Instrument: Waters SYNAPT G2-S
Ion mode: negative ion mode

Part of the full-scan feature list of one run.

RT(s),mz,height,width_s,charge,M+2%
10,238.891,3.4e2,5,-,-
30,304.915,4.4e2,14,-,-
33,130.984,7.4e2,5,-,-
35,136.940,4.0e3,5,-,-
35,180.912,3.1e3,6,-,-
37,145.098,1.6e3,7,-,-
37,217.120,1.5e3,5,-,-
37,164.057,1.3e3,3,-,-
38,112.985,3.3e3,4,-,-
38,148.949,2.0e3,6,-,-
38,217.030,1.1e3,5,-,-
38,154.017,8.8e2,5,-,-
39,135.030,6.0e3,4,-,-
39,215.033,3.9e3,4,-,-
40,165.040,5.9e3,5,-,-
40,152.002,5.5e3,3,-,-
40,191.056,5.1e3,4,-,-
40,300.040,4.9e3,4,-,-
40,351.058,4.6e3,5,-,-
40,209.067,4.1e3,3,-,-
40,387.115,2.5e3,5,-,-
40,182.013,1.9e3,3,-,-
40,835.287,1.9e3,5,-,-
40,212.023,1.7e3,10,-,-
40,256.060,1.6e3,4,-,-
40,233.044,1.3e3,5,-,-
40,139.007,1.3e3,4,-,-
40,152.986,1.2e3,3,-,-
40,391.102,1.1e3,4,-,-
40,128.035,1.0e3,9,-,-
40,132.030,8.7e2,4,-,-
40,267.071,8.3e2,7,-,-
40,226.039,7.1e2,4,-,-
40,190.018,6.0e2,7,-,-
41,701.194,5.1e3,4,1,27
41,763.194,4.0e3,3,-,-
41,466.125,3.4e3,4,-,-
41,144.030,3.3e3,4,-,-
41,269.055,2.7e3,3,-,-
41,503.163,2.2e3,4,-,-
41,163.025,1.9e3,6,-,-
41,227.115,1.9e3,4,-,-
41,225.052,1.4e3,4,-,-
41,549.169,1.3e3,4,-,-
41,175.013,1.3e3,4,-,-
41,242.079,1.3e3,5,-,-
41,154.062,9.2e2,6,-,-
41,203.068,6.8e2,4,-,-
41,355.089,6.0e2,7,-,-
42,209.030,6.2e3,4,-,-
42,111.020,4.3e3,4,-,-
42,747.271,1.8e3,4,-,-
42,119.035,1.6e3,6,-,-
42,253.051,1.6e3,3,-,-
42,113.024,1.4e3,8,-,-
42,289.070,1.2e3,4,-,-
42,308.099,9.3e2,6,-,-
42,171.007,8.7e2,7,-,-
42,187.108,7.8e2,3,-,-
42,298.024,7.1e2,6,-,-
42,114.019,6.5e2,6,-,-
42,240.018,6.0e2,8,-,-
43,146.045,4.3e3,3,-,-
43,159.030,3.8e3,7,-,-
43,124.991,2.4e3,6,-,-
43,356.063,2.4e3,5,-,-
43,158.046,2.4e3,5,-,-
43,116.035,1.9e3,3,-,-
43,337.077,1.9e3,7,-,-
43,241.979,1.5e3,5,-,-
43,193.071,1.2e3,3,-,-
43,243.017,1.2e3,6,-,-
43,194.997,1.0e3,6,-,-
43,211.001,1.0e3,3,-,-
43,102.056,8.4e2,5,-,-
43,181.017,7.8e2,7,-,-
43,338.055,6.2e2,8,-,-
43,100.040,5.7e2,4,-,-
43,164.987,5.4e2,6,-,-
43,280.014,4.9e2,5,-,-
43,281.088,4.7e2,5,-,-
43,325.075,4.6e2,6,-,-
43,387.062,3.8e2,9,-,-
44,188.056,4.9e3,7,-,-
44,295.061,4.2e3,5,-,-
44,351.099,3.9e3,4,-,-
44,252.055,2.4e3,5,-,-
44,311.039,2.0e3,4,-,-
44,234.991,1.3e3,5,-,-
44,157.014,1.1e3,5,-,-
44,248.024,9.3e2,7,-,-
44,151.984,8.6e2,6,-,-
44,144.067,7.4e2,7,-,-
44,211.028,6.5e2,6,-,-
46,187.072,6.1e3,5,-,-
46,191.404,1.7e3,9,-,-
46,191.370,1.1e3,5,-,-
46,268.049,9.3e2,8,-,-
46,145.062,8.2e2,6,-,-
46,127.051,8.2e2,5,-,-
46,434.958,3.6e2,5,-,-
47,174.012,4.4e3,5,-,-
47,435.959,3.8e3,4,1,-
47,235.040,2.7e3,6,-,-
47,152.986,1.4e3,5,-,-
47,111.250,1.4e3,3,-,-
47,191.412,9.8e2,5,-,-
47,111.233,8.1e2,6,-,-
47,191.348,6.8e2,5,-,-
47,191.312,6.7e2,8,-,-
47,191.463,5.5e2,7,-,-
48,442.985,2.5e3,6,1,-
48,458.959,1.9e3,7,-,-
48,208.029,1.8e3,10,-,-
48,635.013,1.4e3,4,-,-
48,427.012,1.1e3,4,-,-
48,1181.348,9.6e2,4,-,-
48,191.380,7.8e2,5,-,-
48,191.426,7.6e2,7,-,-
48,480.942,5.8e2,6,-,-
48,261.008,5.8e2,6,-,-
48,339.033,5.5e2,8,-,-
48,191.297,4.1e2,4,-,-
48,464.969,4.0e2,7,-,-
49,391.032,1.3e3,3,-,-
49,650.988,1.2e3,4,-,-
49,220.976,1.0e3,4,-,-
49,695.191,8.0e2,3,-,-
49,348.925,4.7e2,3,-,-
49,460.959,4.7e2,4,-,-
49,540.952,4.0e2,4,-,-
50,271.057,3.0e3,4,-,-
50,103.040,2.1e3,5,-,-
50,505.048,1.7e3,4,-,-
50,251.077,1.3e3,3,-,-
50,317.051,1.2e3,6,-,-
51,156.030,4.2e3,3,-,-
51,127.040,3.8e3,4,-,-
51,215.115,3.5e3,6,-,-
51,190.072,2.6e3,3,-,-
51,195.051,2.6e3,5,-,-
51,112.040,1.7e3,5,-,-
51,290.089,1.7e3,4,-,-
51,140.035,1.7e3,3,-,-
51,267.110,1.3e3,4,-,-
51,111.045,1.1e3,4,-,-
51,206.971,1.1e3,4,-,-
51,200.056,1.0e3,5,-,-
51,110.024,9.8e2,5,-,-
51,158.046,9.5e2,7,-,-
51,347.041,8.5e2,5,-,-
51,435.088,7.6e2,9,-,-
51,278.086,4.6e2,5,-,-
51,213.007,4.3e2,4,-,-
51,260.971,3.8e2,11,-,-
51,204.033,3.7e2,5,-,-
51,531.209,3.5e2,10,-,-
51,323.063,3.5e2,5,-,-
51,179.055,3.4e2,6,-,-
52,187.072,3.0e3,4,-,-
52,173.056,2.6e3,5,-,-
52,297.120,2.4e3,4,-,-
52,256.094,2.4e3,4,-,-
52,690.213,2.1e3,4,1,-
52,145.025,1.4e3,4,-,-
52,256.978,1.2e3,4,-,-
52,236.971,1.1e3,6,-,-
52,335.092,8.4e2,5,-,-
52,189.005,4.3e2,10,-,-
52,207.015,4.3e2,9,-,-
53,362.051,5.5e3,3,-,-
53,323.029,5.2e3,6,-,-
53,210.044,4.2e3,4,-,-
53,388.038,3.9e3,3,-,-
53,124.040,3.2e3,3,-,-
53,189.982,3.0e3,3,-,-
53,174.041,2.9e3,6,-,-
53,327.073,2.9e3,7,-,-
53,389.109,2.8e3,6,1,-
53,191.002,2.5e3,4,-,-
53,130.051,2.3e3,7,-,-
53,236.024,1.6e3,4,-,-
53,211.001,1.6e3,4,-,-
53,145.014,1.5e3,12,-,-
53,131.034,1.3e3,5,-,-
53,313.114,1.1e3,6,-,-
53,206.013,1.0e3,6,-,-
53,263.023,8.9e2,9,-,-
53,182.997,6.9e2,4,-,-
53,217.083,6.7e2,6,-,-
53,142.051,6.5e2,5,-,-
53,132.066,6.0e2,3,-,-
53,212.093,5.0e2,5,-,-
53,514.085,4.6e2,5,-,-
54,128.035,5.1e3,5,-,-
54,204.051,5.0e3,3,-,-
54,287.041,4.6e3,5,1,-
54,329.088,2.9e3,5,-,-
54,434.027,2.7e3,4,-,-
54,113.024,2.1e3,6,-,-
54,160.061,2.0e3,8,-,-
54,206.049,1.9e3,5,-,-
54,218.013,1.8e3,4,-,-
54,165.019,1.4e3,8,-,-
54,284.045,1.2e3,3,-,-
54,141.019,1.2e3,6,-,-
54,244.029,6.1e2,5,-,-
54,436.094,4.3e2,6,-,-
54,184.986,3.5e2,9,-,-
55,205.035,5.9e3,4,-,-
55,268.050,2.6e3,5,-,-
55,133.050,2.0e3,4,-,-
55,244.976,1.5e3,7,-,-
55,227.023,1.0e3,5,-,-
55,279.019,9.5e2,5,-,-
55,234.992,9.0e2,8,-,-
55,373.040,7.7e2,7,-,-
55,194.013,4.5e2,10,-,-
57,347.026,2.6e3,5,-,-
57,369.008,1.8e3,6,-,-
57,325.018,9.4e2,6,-,-
57,192.981,7.7e2,5,-,-
58,678.260,3.5e3,4,-,-
58,405.030,3.4e3,5,-,-
58,387.018,2.7e3,5,-,-
58,343.028,1.6e3,5,-,-
58,421.003,1.2e3,3,-,-
58,402.992,1.2e3,5,-,-
58,384.983,1.1e3,5,-,-
58,203.973,5.9e2,15,-,-
58,123.008,3.9e2,9,-,-
59,245.013,4.0e3,3,-,-
59,467.092,3.5e3,4,-,-
59,477.127,3.4e3,4,1,-
59,306.920,2.1e3,9,-,-
59,206.997,2.1e3,4,-,-
59,173.093,2.0e3,4,-,-
59,338.050,1.8e3,4,-,-
59,219.993,1.8e3,6,-,-
59,216.099,1.5e3,7,-,-
59,303.085,1.5e3,6,-,-
59,284.938,1.1e3,7,-,-
59,266.034,8.5e2,9,-,-
59,249.055,6.0e2,10,-,-
59,131.082,5.4e2,6,-,-
59,442.987,5.0e2,5,-,-
59,424.975,3.6e2,4,-,-
60,418.111,5.0e3,3,-,-
60,281.028,3.0e3,6,-,-
60,419.119,2.7e3,5,-,-
60,403.101,2.1e3,3,-,-
60,611.045,1.8e3,4,-,-
60,321.050,1.7e3,3,-,-
60,331.068,1.3e3,7,-,-
60,368.059,1.2e3,7,-,-
60,477.089,9.5e2,6,-,-
60,297.002,9.4e2,4,-,-
60,521.154,7.3e2,8,-,-
60,252.018,6.6e2,7,-,-
60,417.037,5.0e2,6,-,-
61,170.046,4.8e3,4,-,-
61,195.033,4.0e3,3,-,-
61,144.066,3.2e3,5,-,-
61,344.041,3.0e3,4,1,-
61,141.019,2.1e3,9,-,-
61,293.034,2.1e3,4,-,-
61,322.894,2.0e3,9,-,-
61,302.136,1.9e3,3,-,-
61,102.056,1.9e3,4,-,-
61,187.073,1.8e3,7,-,-
61,299.136,1.7e3,3,-,-
61,168.981,1.6e3,6,-,-
61,615.228,1.4e3,4,-,-
61,258.062,7.6e2,5,-,-
61,100.076,5.7e2,10,-,-
61,146.046,5.0e2,10,-,-
61,246.062,4.7e2,13,-,-
61,400.010,4.5e2,6,-,-
62,233.013,4.7e3,3,-,-
62,142.051,4.5e3,5,-,-
62,470.095,3.8e3,4,-,-
62,283.141,3.4e3,3,-,-
62,100.040,2.6e3,3,-,-
62,173.082,2.5e3,3,-,-
62,315.073,2.5e3,3,-,-
62,324.076,2.0e3,5,-,-
62,472.151,1.8e3,4,-,-
62,151.040,1.8e3,4,-,-
62,188.986,1.6e3,14,-,-
62,186.040,1.6e3,3,-,-
62,321.083,1.4e3,5,-,-
62,181.012,1.4e3,3,-,-
62,177.040,1.3e3,4,-,-
62,259.046,1.0e3,7,-,-
62,135.030,8.5e2,9,-,-
62,460.005,4.9e2,4,-,-
62,292.050,4.4e2,14,-,-
62,292.086,3.6e2,14,-,-
63,113.024,4.1e3,9,-,-
63,189.041,3.9e3,4,-,-
63,524.114,3.9e3,4,-,-
63,178.037,1.5e3,6,-,-
63,382.137,1.2e3,4,-,-
63,582.176,8.8e2,9,1,-
63,303.082,8.5e2,16,-,-
63,133.050,8.2e2,5,-,-
63,202.072,7.6e2,4,-,-
63,383.048,7.4e2,7,-,-
63,163.040,6.8e2,7,-,-
63,234.009,4.8e2,4,-,-
63,237.008,4.1e2,6,-,-
63,274.987,3.8e2,6,-,-
63,290.925,3.5e2,13,-,-
63,297.023,3.5e2,13,-,-
64,180.067,4.3e3,6,-,-
64,124.007,1.9e3,8,-,-
64,329.052,1.8e3,11,-,-
64,231.098,1.6e3,7,-,-
64,238.039,1.6e3,5,-,-
64,551.163,1.3e3,4,-,-
64,279.072,1.2e3,5,-,-
64,115.003,7.7e2,6,-,-
64,322.056,4.0e2,6,-,-
64,305.089,3.5e2,6,-,-
65,282.005,4.6e3,5,-,-
65,351.121,4.1e3,4,-,-
65,160.061,4.1e3,3,-,-
65,297.979,4.0e3,5,-,-
65,201.088,2.4e3,5,-,-
65,295.060,1.5e3,3,-,-
65,296.117,7.2e2,4,-,-
66,354.084,4.4e3,5,-,-
66,581.174,4.0e3,8,-,-
66,253.039,3.2e3,4,-,-
66,234.992,3.0e3,5,-,-
66,396.055,1.3e3,7,-,-
66,193.035,1.2e3,8,-,-
66,236.059,1.2e3,6,-,-
66,230.067,1.0e3,5,-,-
66,221.008,4.7e2,8,-,-
66,369.046,4.6e2,10,-,-
66,342.094,4.0e2,9,-,-
66,294.063,3.5e2,13,-,-
68,319.067,5.4e3,5,-,-
68,217.976,2.9e3,5,-,-
68,173.986,2.5e3,5,-,-
68,217.035,2.3e3,6,-,-
68,424.050,2.1e3,6,-,-
68,257.078,2.0e3,4,-,-
68,190.965,1.9e3,5,-,-
68,100.040,1.5e3,6,-,-
68,148.033,1.5e3,6,-,-
68,128.071,1.4e3,6,-,-
68,199.025,1.4e3,6,-,-
68,425.076,1.2e3,6,-,-
68,218.997,1.2e3,8,-,-
68,310.061,1.1e3,7,-,-
68,155.035,1.0e3,6,-,-
68,203.997,1.0e3,7,-,-
68,191.056,9.3e2,10,-,-
68,257.027,9.3e2,6,-,-
68,103.039,8.2e2,6,-,-
68,282.065,7.6e2,12,-,-
68,314.099,7.0e2,6,-,-
68,127.040,6.6e2,5,-,-
68,203.104,6.6e2,7,-,-
68,239.068,5.3e2,11,-,-
68,273.953,4.9e2,6,-,-
68,325.057,4.6e2,7,-,-
68,138.019,4.2e2,5,-,-
68,256.082,4.0e2,8,-,-
68,270.059,3.5e2,6,-,-
68,306.899,3.4e2,14,-,-
69,357.087,3.2e3,7,-,-
69,286.004,2.4e3,5,-,-
69,272.042,2.1e3,6,-,-
69,134.047,1.8e3,3,-,-
69,188.002,1.7e3,7,-,-
69,300.072,1.7e3,6,-,-
69,295.103,1.6e3,6,-,-
69,286.104,1.1e3,6,-,-
69,355.068,1.1e3,9,-,-
69,315.072,1.0e3,10,-,-
69,206.047,9.8e2,5,-,-
69,184.061,8.9e2,4,-,-
69,262.040,8.9e2,6,-,-
69,232.083,8.2e2,7,-,-
69,280.086,8.2e2,5,-,-
69,186.041,6.6e2,10,-,-
69,218.049,6.4e2,8,-,-
69,163.048,5.2e2,3,-,-
70,524.114,6.0e3,3,1,-
70,634.072,4.1e3,3,-,-
70,130.050,2.7e3,6,-,-
70,673.094,2.6e3,4,-,-
70,204.087,1.6e3,4,-,-
70,602.244,1.5e3,4,-,-
70,281.126,1.1e3,4,-,-
70,150.032,1.0e3,4,-,-
70,336.043,8.4e2,4,-,-
